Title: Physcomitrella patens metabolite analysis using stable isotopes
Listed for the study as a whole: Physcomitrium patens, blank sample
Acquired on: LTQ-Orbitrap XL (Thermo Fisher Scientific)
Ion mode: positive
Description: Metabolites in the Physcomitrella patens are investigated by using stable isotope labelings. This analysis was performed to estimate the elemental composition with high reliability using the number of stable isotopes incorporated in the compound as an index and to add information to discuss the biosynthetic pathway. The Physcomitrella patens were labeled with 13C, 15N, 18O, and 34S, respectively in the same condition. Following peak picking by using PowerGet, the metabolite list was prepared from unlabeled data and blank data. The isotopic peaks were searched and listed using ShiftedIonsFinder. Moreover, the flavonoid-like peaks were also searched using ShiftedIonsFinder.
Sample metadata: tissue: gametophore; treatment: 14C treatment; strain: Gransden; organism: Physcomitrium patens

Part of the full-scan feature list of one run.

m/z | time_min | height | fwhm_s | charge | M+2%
209.964 | 10.08 | 7.4e4 | 205 | - | -
118.943 | 10.08 | 3.9e4 | 108 | - | -
218.024 | 10.16 | 1.6e5 | 7 | - | -
224.014 | 10.16 | 7.4e4 | 9 | - | -
387.160 | 10.16 | 6.4e4 | 9 | 1 | 28
142.022 | 10.16 | 4.1e4 | 7 | - | -
153.127 | 10.16 | 3.0e4 | 275 | 1 | -
394.011 | 10.16 | 3.0e4 | 7 | - | -
1011.373 | 10.16 | 2.9e4 | 9 | - | -
360.132 | 10.20 | 2.4e5 | 9 | - | -
385.153 | 10.20 | 2.3e5 | 9 | - | -
384.150 | 10.20 | 2.2e5 | 9 | - | -
342.102 | 10.20 | 1.8e5 | 9 | - | -
309.095 | 10.20 | 1.8e5 | 6 | - | -
308.091 | 10.20 | 1.8e5 | 6 | - | -
519.175 | 10.20 | 1.6e5 | 6 | - | -
217.523 | 10.20 | 1.4e5 | 9 | - | -
386.157 | 10.20 | 1.4e5 | 9 | - | -
361.136 | 10.20 | 1.3e5 | 7 | - | -
520.179 | 10.20 | 1.1e5 | 6 | 1 | -
501.145 | 10.20 | 9.9e4 | 6 | - | -
310.098 | 10.20 | 9.8e4 | 6 | - | -
150.058 | 10.20 | 9.8e4 | 9 | - | -
141.018 | 10.20 | 8.9e4 | 7 | - | -
343.106 | 10.20 | 8.6e4 | 7 | - | -
218.526 | 10.20 | 8.5e4 | 9 | - | -
386.067 | 10.20 | 7.7e4 | 9 | - | -
362.139 | 10.20 | 7.0e4 | 7 | - | -
502.149 | 10.20 | 6.3e4 | 6 | - | -
344.109 | 10.20 | 4.9e4 | 7 | - | -
393.007 | 10.20 | 4.7e4 | 9 | - | -
392.004 | 10.20 | 4.6e4 | 9 | - | -
503.152 | 10.20 | 4.0e4 | 6 | - | -
270.118 | 10.20 | 4.0e4 | 9 | - | -
351.122 | 10.20 | 3.8e4 | 6 | - | -
263.087 | 10.20 | 3.6e4 | 9 | - | -
124.039 | 10.23 | 1.2e5 | 9 | - | -
182.985 | 10.44 | 2.0e5 | 38 | - | -
256.129 | 10.61 | 4.3e4 | 13 | - | -
210.061 | 10.78 | 3.1e4 | 61 | - | -
171.149 | 10.91 | 1.2e5 | 18 | - | -
141.959 | 10.95 | 2.2e5 | 18 | - | -
314.145 | 11.03 | 1.4e5 | 15 | - | -
315.148 | 11.03 | 5.4e4 | 15 | 1 | 10
154.119 | 11.12 | 8.3e4 | 79 | - | -
262.172 | 11.12 | 7.2e4 | 120 | - | -
130.050 | 11.37 | 7.4e4 | 18 | - | -
131.053 | 11.37 | 3.7e4 | 18 | - | -
202.180 | 11.59 | 5.4e4 | 15 | 1 | -
274.176 | 11.84 | 3.5e4 | 10 | - | -
518.172 | 11.89 | 4.7e4 | 10 | - | -
519.175 | 11.89 | 3.3e4 | 10 | - | -
307.585 | 12.05 | 1.2e5 | 23 | - | -
308.588 | 12.05 | 9.9e4 | 23 | 2 | -
307.083 | 12.05 | 5.4e4 | 23 | - | -
358.134 | 12.05 | 3.3e4 | 10 | - | -
308.087 | 12.10 | 1.3e5 | 23 | - | -
615.166 | 12.10 | 3.0e4 | 25 | - | -
229.155 | 12.18 | 3.4e4 | 50 | - | -
182.985 | 12.22 | 2.3e5 | 81 | - | -
266.096 | 12.26 | 3.6e4 | 8 | - | -
276.101 | 12.31 | 4.8e4 | 20 | - | -
170.081 | 12.35 | 1.2e5 | 10 | - | -
314.145 | 12.39 | 1.6e5 | 12 | - | -
315.148 | 12.39 | 9.9e4 | 12 | 1 | -
356.137 | 12.43 | 2.1e5 | 10 | - | -
132.102 | 12.43 | 1.9e5 | 7 | - | -
357.141 | 12.43 | 1.2e5 | 10 | 1 | -
222.095 | 12.43 | 1.1e5 | 10 | - | -
223.099 | 12.43 | 4.4e4 | 12 | - | -
313.169 | 12.47 | 2.4e5 | 10 | - | -
105.055 | 12.47 | 1.2e5 | 10 | - | -
314.172 | 12.47 | 1.2e5 | 10 | 1 | 12
287.144 | 12.47 | 1.1e5 | 10 | - | -
267.108 | 12.47 | 9.2e4 | 10 | - | -
268.111 | 12.47 | 6.1e4 | 10 | - | -
274.176 | 12.47 | 5.2e4 | 14 | - | -
275.180 | 12.47 | 4.2e4 | 14 | - | -
288.147 | 12.47 | 4.0e4 | 10 | 1 | -
321.027 | 12.47 | 3.9e4 | 10 | - | -
106.058 | 12.47 | 3.6e4 | 10 | - | -
269.114 | 12.47 | 3.3e4 | 10 | - | -
133.105 | 12.51 | 1.3e5 | 12 | - | -
241.155 | 12.55 | 6.4e4 | 38 | - | -
403.164 | 12.55 | 3.9e4 | 12 | - | -
242.158 | 12.55 | 3.6e4 | 36 | - | -
402.161 | 12.55 | 3.1e4 | 12 | - | -
135.112 | 12.63 | 5.4e4 | 11 | - | -
279.004 | 12.63 | 5.0e4 | 241 | - | -
134.109 | 12.66 | 2.0e5 | 11 | - | -
274.176 | 12.74 | 1.4e5 | 12 | - | -
275.180 | 12.74 | 1.0e5 | 12 | - | -
165.055 | 12.74 | 6.5e4 | 9 | - | -
276.183 | 12.74 | 5.6e4 | 9 | - | -
184.088 | 12.78 | 1.7e5 | 12 | - | -
166.058 | 12.78 | 3.1e4 | 12 | - | -
373.263 | 12.82 | 1.4e5 | 24 | - | -
187.135 | 12.82 | 1.1e5 | 21 | - | -
187.637 | 12.82 | 6.5e4 | 21 | - | -
375.270 | 12.82 | 5.8e4 | 24 | - | -
